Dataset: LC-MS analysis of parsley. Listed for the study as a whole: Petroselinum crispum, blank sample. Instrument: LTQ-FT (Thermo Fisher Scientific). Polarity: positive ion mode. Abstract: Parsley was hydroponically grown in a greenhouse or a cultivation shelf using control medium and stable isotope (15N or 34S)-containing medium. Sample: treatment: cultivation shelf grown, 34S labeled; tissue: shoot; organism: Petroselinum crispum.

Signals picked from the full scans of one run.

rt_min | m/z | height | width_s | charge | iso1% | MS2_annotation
21.43 | 371.1542 | 8.9e5 | 24 | 1 | 16 |
21.43 | 209.1017 | 4.6e5 | 27 | 1 | 9 |
21.43 | 444.1555 | 4.3e5 | 33 | 2 | 37 |
21.43 | 325.1125 | 3.5e5 | 24 | 1 | 12 |
21.48 | 470.1074 | 3.0e5 | 39 | - | - |
21.48 | 226.1283 | 2.4e5 | 33 | 1 | 9 |
21.48 | 533.2224 | 2.4e5 | 33 | 2 | 52 |
21.53 | 548.2022 | 9.7e5 | 33 | 1 | 25 |
21.53 | 540.2166 | 2.3e5 | 30 | 2 | 44 |
21.57 | 358.1701 | 5.6e5 | 117 | 1 | 14 |
21.68 | 379.0994 | 4.4e5 | 148 | 1 | 16 |
21.68 | 698.3060 | 2.7e5 | 125 | 1 | 32 |
22.33 | 719.2355 | 2.6e5 | 103 | - | - |
23.44 | 384.2222 | 2.3e5 | 20 | 1 | 18 |
23.54 | 472.2377 | 2.6e5 | 27 | 1 | 20 |
23.83 | 741.2998 | 2.9e5 | 12 | 1 | 32 |
23.83 | 388.1806 | 2.7e5 | 16 | 1 | 16 |
24.82 | 542.1181 | 2.5e5 | 85 | 1 | 19 |
24.99 | 878.3072 | 2.5e5 | 14 | 2 | 74 |
25.02 | 698.3065 | 2.2e6 | 14 | 1 | 30 |
25.02 | 358.1703 | 1.2e6 | 16 | 1 | 15 |
25.02 | 719.2364 | 7.3e5 | 14 | 1 | 31 |
25.02 | 473.1858 | 6.9e5 | 14 | 1 | 21 |
25.02 | 605.2282 | 5.0e5 | 14 | - | - |
25.02 | 379.0996 | 4.7e5 | 21 | 1 | 16 |
25.02 | 265.0915 | 3.7e5 | 14 | - | - |
25.02 | 295.1020 | 3.6e5 | 14 | 1 | 12 |
25.02 | 386.2015 | 3.6e5 | 16 | 1 | 15 |
25.02 | 703.2618 | 2.4e5 | 14 | 1 | 31 |
25.02 | 708.2395 | 2.3e5 | 14 | 2 | 57 |
26.13 | 542.1177 | 7.1e5 | 20 | 1 | 21 |
26.13 | 209.1017 | 4.2e5 | 16 | - | - |
26.32 | 583.2413 | 3.9e5 | 17 | 2 | 42 |
26.70 | 241.0539 | 3.8e5 | 22 | 1 | 9 |
26.77 | 352.0856 | 2.1e5 | 22 | 1 | 15 |
26.81 | 583.2413 | 1.0e6 | 16 | 2 | 51 |
26.81 | 445.2273 | 6.2e5 | 16 | 1 | 21 |
26.81 | 582.7383 | 5.7e5 | 21 | - | - |
26.81 | 472.1865 | 4.2e5 | 21 | 2 | 42 |
26.81 | 223.1174 | 3.5e5 | 21 | - | - |
26.81 | 568.2617 | 3.0e5 | 21 | 2 | 54 |
26.81 | 575.2560 | 3.0e5 | 21 | - | - |
26.81 | 385.1698 | 3.0e5 | 21 | 1 | 18 |
26.85 | 498.1391 | 4.2e5 | 25 | 1 | 24 |
26.85 | 469.1855 | 2.4e5 | 25 | 1 | 22 |
27.11 | 321.0941 | 2.8e5 | 21 | 1 | 14 |
27.11 | 300.1648 | 2.2e5 | 18 | 1 | 12 |
27.26 | 411.1124 | 4.0e5 | 28 | 1 | 17 |
27.33 | 474.1809 | 3.2e5 | 28 | 1 | 22 |
27.79 | 487.2016 | 3.0e5 | 18 | - | - |
27.87 | 411.1125 | 3.3e5 | 15 | 1 | 15 |
28.20 | 726.3375 | 2.2e6 | 15 | 1 | 31 |
28.20 | 372.1860 | 1.9e6 | 21 | 1 | 15 |
28.20 | 487.2017 | 5.9e5 | 15 | 1 | 20 |
28.20 | 619.2438 | 4.7e5 | 12 | - | - |
28.20 | 295.1020 | 4.4e5 | 15 | 1 | 11 |
28.20 | 747.2665 | 4.3e5 | 15 | 1 | 30 |
28.20 | 393.1154 | 4.0e5 | 21 | 1 | 16 |
28.20 | 400.2170 | 3.9e5 | 15 | 1 | 18 |
28.20 | 355.1595 | 3.7e5 | 15 | 1 | 12 |
28.20 | 265.0915 | 2.7e5 | 15 | - | - |
28.20 | 709.3118 | 2.5e5 | 15 | 1 | 26 |
28.25 | 520.2383 | 1.7e6 | 24 | 1 | 25 |
28.25 | 874.3910 | 2.4e5 | 17 | 1 | 39 |
28.72 | 589.1963 | 3.1e6 | 14 | 1 | 27 |
28.72 | 606.2231 | 9.7e5 | 14 | 1 | 26 |
28.72 | 312.1285 | 8.7e5 | 20 | 1 | 12 |
28.72 | 277.0914 | 5.9e5 | 20 | 1 | 14 |
28.72 | 627.1527 | 3.4e5 | 20 | 1 | 25 |
28.72 | 497.1134 | 3.1e5 | 14 | 1 | 20 |
28.72 | 333.0577 | 2.8e5 | 20 | 1 | 13 |
28.72 | 655.2438 | 2.5e5 | 16 | 1 | 33 |
28.72 | 249.0602 | 2.2e5 | 20 | 1 | 8 |
28.76 | 543.1547 | 6.6e5 | 14 | 1 | 23 |
28.81 | 754.2751 | 2.3e5 | 18 | 1 | 35 |
28.85 | 460.1806 | 2.2e6 | 25 | 1 | 20 |
28.91 | 520.2376 | 3.3e5 | 17 | 1 | 22 |
29.22 | 589.1963 | 1.2e6 | 14 | 1 | 24 |
29.22 | 312.1285 | 5.6e5 | 17 | 1 | 12 |
29.22 | 606.2230 | 4.3e5 | 14 | 1 | 25 |
29.22 | 543.1545 | 2.5e5 | 14 | 1 | 19 |
29.22 | 655.2435 | 2.3e5 | 14 | 1 | 32 |
29.70 | 729.3520 | 6.8e5 | 17 | 1 | 35 |
29.70 | 382.2065 | 3.4e5 | 17 | 1 | 17 |
30.72 | 825.3220 | 9.8e5 | 12 | 1 | 34 |
30.72 | 339.0916 | 6.8e5 | 36 | 1 | 13 |
30.72 | 430.1912 | 5.0e5 | 19 | 1 | 20 |
30.72 | 413.1645 | 4.3e5 | 19 | 1 | 17 |
30.72 | 842.3470 | 2.7e5 | 12 | 1 | 36 |
30.92 | 335.1097 | 3.2e5 | 24 | 1 | 14 |
30.92 | 297.1540 | 2.9e5 | 22 | 1 | 11 |
30.92 | 610.3272 | 2.8e5 | 18 | 1 | 27 |
30.96 | 314.1805 | 8.3e5 | 24 | 1 | 12 |
30.96 | 342.2117 | 4.0e5 | 40 | 1 | 16 |
31.12 | 446.2225 | 3.4e5 | 16 | 1 | 20 |
32.15 | 364.1960 | 5.4e5 | 23 | 1 | 18 |
32.15 | 715.3139 | 3.9e5 | 23 | 1 | 38 |
32.15 | 693.3315 | 3.5e5 | 14 | 1 | 35 |
32.15 | 392.2273 | 3.0e5 | 23 | 1 | 20 |
32.15 | 347.1695 | 2.8e5 | 23 | 1 | 17 |
32.15 | 385.1254 | 2.6e5 | 28 | 1 | 17 |
32.15 | 731.2873 | 2.5e5 | 23 | 1 | 35 |
32.15 | 480.2191 | 2.2e5 | 39 | - | - |
32.56 | 413.1410 | 2.6e5 | 29 | 1 | 14 |
32.81 | 655.1833 | 2.7e5 | 29 | 1 | 24 |
32.86 | 617.2278 | 1.2e6 | 17 | 1 | 27 |
32.86 | 326.1441 | 6.5e5 | 32 | 1 | 13 |
32.86 | 634.2543 | 6.2e5 | 17 | 1 | 27 |
32.86 | 291.1072 | 4.2e5 | 32 | 1 | 13 |
32.86 | 557.1705 | 3.6e5 | 17 | 1 | 22 |
32.86 | 347.0735 | 2.2e5 | 37 | - | - |
33.26 | 450.1964 | 3.4e5 | 33 | 1 | 24 |
33.68 | 655.2696 | 6.6e5 | 23 | 1 | 35 |
33.68 | 205.0970 | 4.9e5 | 23 | 1 | 10 |
33.68 | 687.3327 | 4.7e5 | 18 | 1 | 36 |
33.75 | 483.2425 | 4.9e5 | 24 | 1 | 22 |
33.75 | 817.2632 | 3.4e5 | 19 | 1 | 44 |
33.75 | 451.1804 | 2.2e5 | 32 | 1 | 19 |
33.84 | 651.2386 | 3.8e5 | 19 | 1 | 32 |
33.93 | 893.2903 | 3.6e5 | 27 | 1 | 38 |
33.99 | 613.1754 | 1.6e6 | 31 | 1 | 30 |
33.99 | 595.1654 | 6.7e5 | 31 | 1 | 29 |
34.20 | 464.1758 | 5.3e5 | 35 | 1 | 21 |
34.20 | 339.0918 | 4.3e5 | 35 | 1 | 13 |
34.20 | 832.3428 | 3.1e5 | 23 | 1 | 39 |
34.20 | 447.1490 | 2.3e5 | 35 | 1 | 24 |
34.29 | 625.1757 | 5.7e5 | 24 | 1 | 29 |
34.34 | 295.1020 | 2.2e5 | 27 | 1 | 15 |
34.38 | 754.3692 | 1.2e6 | 19 | 1 | 35 |
34.38 | 386.2016 | 1.1e6 | 30 | 1 | 18 |
34.38 | 501.2173 | 4.9e5 | 14 | 1 | 22 |
34.38 | 633.2592 | 3.4e5 | 14 | 1 | 27 |
34.38 | 369.1758 | 2.5e5 | 19 | 1 | 16 |
34.94 | 649.2907 | 4.2e5 | 19 | 1 | 29 |
34.94 | 325.1490 | 3.7e5 | 28 | 1 | 13 |
34.94 | 342.1755 | 2.3e5 | 28 | 1 | 14 |
35.00 | 611.1598 | 3.7e5 | 46 | 1 | 30 |
35.37 | 597.1806 | 3.8e5 | 28 | 1 | 27 |
35.60 | 398.2014 | 3.2e5 | 22 | 1 | 19 |
35.86 | 543.2541 | 6.3e5 | 27 | 1 | 26 |
35.86 | 463.1230 | 4.0e5 | 22 | 1 | 25 |
36.05 | 969.4379 | 2.2e5 | 29 | 1 | 44 |
36.12 | 611.1600 | 1.1e6 | 19 | 1 | 30 | C27H31O16+
36.18 | 344.1336 | 4.6e5 | 36 | 1 | 17 |
36.23 | 485.2221 | 4.0e6 | 39 | 1 | 22 |
36.29 | 817.2181 | 9.6e5 | 18 | 1 | 45 |
36.47 | 487.1925 | 1.0e6 | 16 | 1 | 24 |
36.54 | 641.1705 | 3.0e6 | 20 | 1 | 32 |
36.73 | 355.1018 | 8.6e5 | 39 | - | - |
36.73 | 183.0861 | 3.6e5 | 95 | - | - |
36.80 | 595.1650 | 4.7e6 | 21 | 1 | 29 |
36.88 | 787.2058 | 4.3e6 | 18 | 1 | 42 |
37.04 | 757.1964 | 5.9e5 | 18 | 1 | 42 |
37.31 | 420.1860 | 1.2e6 | 20 | 1 | 19 |
37.31 | 822.3385 | 9.8e5 | 16 | 1 | 43 |
37.31 | 535.2016 | 2.6e5 | 16 | 1 | 25 |
37.35 | 448.2173 | 2.3e5 | 20 | 1 | 22 |
37.39 | 760.2636 | 8.0e5 | 16 | 1 | 38 |
37.45 | 801.2222 | 2.3e5 | 16 | 1 | 43 |
37.51 | 358.1118 | 8.2e5 | 21 | 1 | 17 |
37.51 | 340.1012 | 2.2e5 | 21 | 1 | 17 |
37.57 | 697.1598 | 3.5e6 | 22 | 1 | 33 |
37.70 | 831.2324 | 2.4e6 | 18 | 1 | 42 |
37.70 | 519.2425 | 8.1e5 | 18 | 1 | 25 |
37.70 | 441.2326 | 5.4e5 | 18 | 1 | 23 |
37.70 | 387.2011 | 3.3e5 | 18 | 1 | 19 |
37.76 | 309.1906 | 2.4e5 | 18 | - | - |
38.08 | 727.1705 | 9.3e6 | 22 | 1 | 34 |
38.08 | 1453.3399 | 2.4e5 | 18 | 1 | 67 |
38.14 | 521.2012 | 5.9e5 | 44 | 1 | 24 |
38.18 | 771.2118 | 1.1e6 | 17 | 1 | 41 |
38.25 | 697.1606 | 4.3e5 | 22 | - | - |
38.30 | 441.2326 | 2.3e6 | 22 | 1 | 23 |
38.30 | 309.1906 | 4.3e5 | 22 | 1 | 14 |
38.30 | 458.2593 | 2.8e5 | 22 | 1 | 18 |
38.51 | 801.2227 | 1.2e7 | 21 | 1 | 42 |
38.58 | 333.1905 | 5.2e5 | 20 | 1 | 18 |
38.71 | 430.2276 | 2.9e5 | 18 | - | - |
38.77 | 771.2118 | 2.1e6 | 15 | 1 | 43 |
38.77 | 501.2155 | 2.2e5 | 18 | 1 | 21 |
38.89 | 697.1599 | 1.6e6 | 20 | 1 | 34 |
38.94 | 387.2009 | 4.7e6 | 20 | 1 | 21 |
38.94 | 773.3946 | 9.8e5 | 13 | 1 | 38 |
38.94 | 432.2587 | 2.7e5 | 20 | 1 | 23 |
38.99 | 631.2594 | 2.8e5 | 20 | 1 | 41 |
38.99 | 463.2170 | 2.3e5 | 20 | 1 | 26 |
39.16 | 727.1705 | 1.1e6 | 22 | 1 | 33 |
39.23 | 500.1756 | 2.6e5 | 28 | - | - |
39.51 | 389.2166 | 7.1e5 | 19 | 1 | 22 |
39.63 | 571.2229 | 4.7e5 | 31 | 1 | 26 |
39.63 | 465.2326 | 3.5e5 | 16 | 1 | 23 |
39.63 | 482.2589 | 3.4e5 | 16 | 1 | 20 |
39.68 | 491.1902 | 2.6e5 | 19 | 1 | 30 |
39.83 | 452.1910 | 1.8e6 | 22 | 1 | 25 |
39.88 | 499.2378 | 1.2e6 | 23 | 1 | 22 |
40.05 | 521.2020 | 2.8e5 | 20 | - | - |
40.21 | 783.1599 | 1.6e6 | 23 | 1 | 35 |
40.21 | 363.1645 | 1.3e6 | 19 | 1 | 18 |
40.21 | 389.2166 | 7.1e5 | 23 | 1 | 21 |
40.51 | 413.1075 | 3.7e5 | 34 | 1 | 22 |
